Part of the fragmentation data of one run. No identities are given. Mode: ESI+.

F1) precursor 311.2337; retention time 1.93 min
strong (>30%): 221.1223 269.1509 276.2033 294.2047
medium (5-30%): 57.0744 100.1197 127.0845 139.1109 142.0685 143.0881 151.1461 168.0718 207.1061 220.1295 229.1630 293.2209 294.1830
weak (<5%): 69.0708

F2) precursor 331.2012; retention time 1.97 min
strong (>30%): 91.0548 92.0571 98.9847 149.0217 150.0258 176.9893 252.9980 254.9966 314.1524 316.1708 316.1849 331.1978
medium (5-30%): 59.0680 88.1102 100.1150 174.9893 205.0912 206.0910 271.9336
weak (<5%): 95.0838 119.0881 175.0103

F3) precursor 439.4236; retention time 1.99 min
strong (>30%): 88.1138 439.4276
medium (5-30%): 266.2883 267.2903 285.3000 319.2013 327.2937 352.2072 352.3191 365.2660 376.3115 421.2896 422.3676
weak (<5%): 59.0637 89.0581 184.0712 214.9524 239.1448 240.1469 256.9714 285.3262 335.1868 340.3193 386.3201 421.3169

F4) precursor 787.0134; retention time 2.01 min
strong (>30%): 532.3374
medium (5-30%): 473.2644 787.0064
weak (<5%): 104.1093 533.3318

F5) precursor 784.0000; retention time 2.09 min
strong (>30%): 784.0021
medium (5-30%): 104.1098 445.2213 529.3259 532.3372 664.3726 724.2483 724.4123 767.2726
weak (<5%): 184.0672 296.0557 473.2599 492.3458 510.3556 529.3467 529.8209 533.3350 548.2875 608.3203 660.1348 660.2980 680.3077 700.1640 704.1040 722.3909 723.3490 724.3591 753.2686 753.8923

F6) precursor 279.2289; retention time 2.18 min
strong (>30%): 98.9764 149.0228 158.9974 159.0326 201.0464
medium (5-30%): 173.0535 205.0862 219.0159 219.0547 219.0917
weak (<5%): 54.9927 121.0280 136.9196 177.0459 196.1062

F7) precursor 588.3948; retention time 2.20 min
strong (>30%): 468.1557 588.3865
medium (5-30%): 528.0898 528.1904 528.2391
weak (<5%): 295.2000 527.1837 570.3813 571.2159 571.3829

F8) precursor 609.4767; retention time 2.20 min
strong (>30%): 295.1939 551.4301
medium (5-30%): 353.2298 429.1423 510.3436 549.1643 549.3135 549.4091 609.4797
weak (<5%): 295.2237 313.2022 429.1196 433.2028 549.2238 549.2685 549.4454 573.4123

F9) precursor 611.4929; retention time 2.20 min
strong (>30%): 295.1949 551.4325
weak (<5%): 313.2019 355.2194 569.4428

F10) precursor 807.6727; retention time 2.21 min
strong (>30%): 295.1940 551.4307 807.6738
medium (5-30%): 184.0722 569.4507 649.4112 687.3518 747.3651 747.4052 747.4727
weak (<5%): 313.1955 627.3569 687.3346 746.3625 747.5264

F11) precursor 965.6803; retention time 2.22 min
strong (>30%): 649.4000 845.6200
medium (5-30%): 905.6401
weak (<5%): 965.6832

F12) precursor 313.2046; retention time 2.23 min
strong (>30%): 295.1938
medium (5-30%): 91.0561 149.0242 205.0861 313.2068
weak (<5%): 296.1975

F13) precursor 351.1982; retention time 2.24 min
strong (>30%): 310.1712
medium (5-30%): 170.0649 197.1327 237.1597 250.1124 251.0865 267.1058 267.1427 306.2704 308.1518 308.1662 334.1596 334.2899
weak (<5%): 84.0833 100.1095 127.0838 139.0116 140.0829 182.0888 250.1459 268.1241 291.1271 297.9225 316.9209 332.9699 333.9390

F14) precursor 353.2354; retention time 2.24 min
strong (>30%): 295.1933
medium (5-30%): 336.2979 353.2337
weak (<5%): 59.0655 127.0855 226.1563 270.1049 313.1996

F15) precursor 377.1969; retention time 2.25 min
strong (>30%): 256.9641 295.1949 377.1977
medium (5-30%): 313.2125
weak (<5%): 59.0608 80.9456 98.9751 123.1167 196.9170 257.9745 299.1846 317.0217 317.1954 319.1973 335.1815 336.2235 340.7704 359.2025

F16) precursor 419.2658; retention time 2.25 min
strong (>30%): 149.0217 299.1863 346.2752 378.2002
medium (5-30%): 123.1190 127.1492 279.2036 301.2117 359.0086 359.2147 359.2515 361.2209 402.3452
weak (<5%): 59.0634 105.0694 299.2082 346.2987 359.1757 363.1805

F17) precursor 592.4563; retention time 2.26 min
strong (>30%): 295.1968 551.4363
medium (5-30%): 557.3419 569.4506
weak (<5%): 313.1998 451.3638

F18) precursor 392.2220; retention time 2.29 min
strong (>30%): 149.0232 150.0267 310.1688
medium (5-30%): 113.1339 121.0329 167.0343 168.0338 271.9367 279.1584 280.1635 309.1542 331.9964 350.9910 351.1947
weak (<5%): 71.0871 88.1137 114.1337 262.1524 308.1534 309.1921 314.9383 332.2114 357.2775 374.3023 375.3031

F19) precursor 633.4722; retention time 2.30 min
strong (>30%): 573.4158
medium (5-30%): 395.3900 453.1806 591.4308
weak (<5%): 377.1919 377.2016 395.4056 451.1737 453.2101 467.1639 511.1430 513.1000 573.1323 573.2522 573.3621 589.1918 597.1599

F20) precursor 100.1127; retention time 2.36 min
strong (>30%): 55.0572 83.0878 100.1149
weak (<5%): 53.0420 58.0715

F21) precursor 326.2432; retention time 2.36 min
strong (>30%): 88.1135 309.2226 309.2774 326.2384
medium (5-30%): 89.1142 95.0827 125.0290 139.0929 171.1486 197.0775 208.1696 209.1661 239.1348 308.2926
weak (<5%): 183.1040

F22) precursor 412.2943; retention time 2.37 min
strong (>30%): 100.1140 376.3181 412.2944
medium (5-30%): 88.1135 376.3325
weak (<5%): 59.0644 83.0883 127.0907 157.0767 325.2625 325.2905 351.9656 375.1195 376.3500 395.3375

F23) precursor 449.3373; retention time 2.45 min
strong (>30%): 59.0628 123.1176 376.3127
medium (5-30%): 292.8758 310.2801 327.0065 362.2170 366.2102 368.3525 388.9518 389.0241 389.2071 432.2980 432.3743

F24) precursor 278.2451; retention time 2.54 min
strong (>30%): 98.9771 158.0122 278.2455
medium (5-30%): 218.0669 218.1102 243.1271 261.1358 261.2440
weak (<5%): 88.1146 99.9784 100.1076 125.0663 149.0685 157.0214 195.0776 217.9435 218.0352 218.1290 218.1497 219.1412 236.1357 260.1564 260.2008

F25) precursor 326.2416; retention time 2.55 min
strong (>30%): 88.1134 309.2255
medium (5-30%): 87.0499 109.0633 127.0916 171.1239 175.1361 181.0119 183.0727 183.0956 189.1648 208.1688 209.1714 224.1167 225.1321 267.0930 273.1870 273.2534 284.1589 291.2486 309.1671 309.2415 309.2680 309.2847
weak (<5%): 59.0558 62.0651 83.0882 89.1183 100.1129 100.1234 131.0707 151.0334 225.1649 266.1343 308.1975

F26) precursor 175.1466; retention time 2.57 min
strong (>30%): 119.0867 175.1445
medium (5-30%): 91.0525 91.0610 98.9757 105.0680 105.0718 117.0720 130.0791 133.1116 157.0240 158.0843
weak (<5%): 77.0433

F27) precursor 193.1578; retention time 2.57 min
strong (>30%): 193.1553
medium (5-30%): 77.0410 93.0714 95.0535 109.0591 133.1026 151.0830 175.0990 175.1488
weak (<5%): 147.1133

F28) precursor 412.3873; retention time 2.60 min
strong (>30%): 59.0637 412.3902
medium (5-30%): 88.1140 100.1129
weak (<5%): 310.1670 325.2070 325.2780 325.3114 337.1877 352.0257 376.3170 377.3137 394.3073 395.2244 395.2614 395.2903 395.3568

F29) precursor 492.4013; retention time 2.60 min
strong (>30%): 102.1291 307.1094 363.1707 419.2283 433.2697 475.2986
medium (5-30%): 163.0182 251.0434 295.1992 419.2445 432.2126 432.2387 490.7753 490.8289
weak (<5%): 84.0898 86.0992 88.1136 125.0002 309.2790 363.2120 372.2444 409.2171

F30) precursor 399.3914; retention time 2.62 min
strong (>30%): 199.0703 299.1576 319.3016 336.3281 338.9629 354.3380 399.3967
medium (5-30%): 59.0641 88.1127 123.1205 143.0105 212.2006 228.1930 255.1732 256.9636 301.2853 337.3087 364.3338 381.3145
weak (<5%): 57.0749 83.0850 101.0930 101.0985 102.1263 118.1218 125.1017 173.0935 254.1687 279.0489 279.0796 279.2198 312.2320 339.0678 339.2316 340.1902 357.1922

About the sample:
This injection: run type: pooled QC
Dataset: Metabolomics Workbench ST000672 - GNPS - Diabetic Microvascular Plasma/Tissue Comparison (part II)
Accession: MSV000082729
